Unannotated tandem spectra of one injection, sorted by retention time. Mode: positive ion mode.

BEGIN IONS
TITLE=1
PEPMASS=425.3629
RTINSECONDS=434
93.0736 4
100.0684 4
119.0848 6
163.0208 6
175.0596 4
184.8850 7
260.1699 5
273.2428 3
351.2421 4
353.2632 4
358.1920 4
365.2349 3
368.1764 4
407.2966 4
408.2978 4
423.1991 5
423.3217 100
425.3585 30
END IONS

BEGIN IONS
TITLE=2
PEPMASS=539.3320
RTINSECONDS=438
258.1476 8
259.1009 11
381.1161 7
385.1708 9
441.2193 25
442.2093 6
454.4166 9
497.2710 100
497.4081 8
498.2715 15
499.2834 5
537.4123 5
END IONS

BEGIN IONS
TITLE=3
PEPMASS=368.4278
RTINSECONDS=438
88.0757 10
268.2643 8
284.2945 100
284.7695 5
285.2971 64
366.3640 18
368.4283 38
END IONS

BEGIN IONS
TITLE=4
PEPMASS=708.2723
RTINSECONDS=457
279.1163 7
299.0241 11
317.0378 9
333.0589 8
361.0564 8
385.0885 7
415.1130 10
417.1070 7
433.1220 11
534.2242 6
611.1735 7
651.2128 15
652.2180 12
653.1949 16
667.2418 100
668.2391 35
669.2373 63
670.2325 10
END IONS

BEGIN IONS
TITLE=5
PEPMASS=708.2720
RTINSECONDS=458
147.1142 5
299.0252 12
315.0587 6
317.0448 6
333.0568 9
383.0930 11
385.0859 8
433.1300 9
435.1346 4
461.0603 10
477.1537 5
651.2105 24
652.2020 13
667.2443 100
667.7435 5
668.2386 22
669.2365 41
670.2374 9
END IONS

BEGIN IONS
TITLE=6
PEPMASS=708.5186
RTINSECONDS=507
226.9361 8
281.8645 10
363.1840 7
383.1382 33
384.1341 8
439.1934 53
440.2087 15
495.2635 100
496.2689 40
497.2625 12
551.3293 73
552.3309 17
576.1125 9
607.3841 63
608.3977 33
663.4587 32
664.4527 29
665.4623 15
END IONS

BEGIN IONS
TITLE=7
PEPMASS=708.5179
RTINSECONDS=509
91.9759 9
263.0659 8
328.3099 8
363.1747 12
383.1380 11
384.1597 9
439.1985 66
440.2022 20
495.2646 100
496.2760 17
530.0139 8
551.3303 87
552.3303 29
553.3176 19
607.3853 73
608.3788 29
663.4507 21
664.4462 8
END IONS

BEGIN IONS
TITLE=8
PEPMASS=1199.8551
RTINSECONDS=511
537.3951 100
538.3979 34
539.3919 8
540.3954 2
685.4361 12
686.4371 8
END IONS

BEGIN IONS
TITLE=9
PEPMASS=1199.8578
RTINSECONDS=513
537.3950 100
538.3959 25
539.3920 7
685.4366 13
686.4421 5
END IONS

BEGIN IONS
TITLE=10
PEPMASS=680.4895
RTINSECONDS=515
251.0392 8
328.0677 6
383.1423 13
439.1963 50
440.2047 24
495.2641 100
496.2640 13
537.3818 8
539.3932 9
551.3248 66
552.3281 16
553.3255 10
571.3026 7
607.3892 53
608.3859 16
609.3993 9
663.4449 69
664.4510 10
END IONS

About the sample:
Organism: Pseudomonas aeruginosa
Mass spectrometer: microTOF LC
Run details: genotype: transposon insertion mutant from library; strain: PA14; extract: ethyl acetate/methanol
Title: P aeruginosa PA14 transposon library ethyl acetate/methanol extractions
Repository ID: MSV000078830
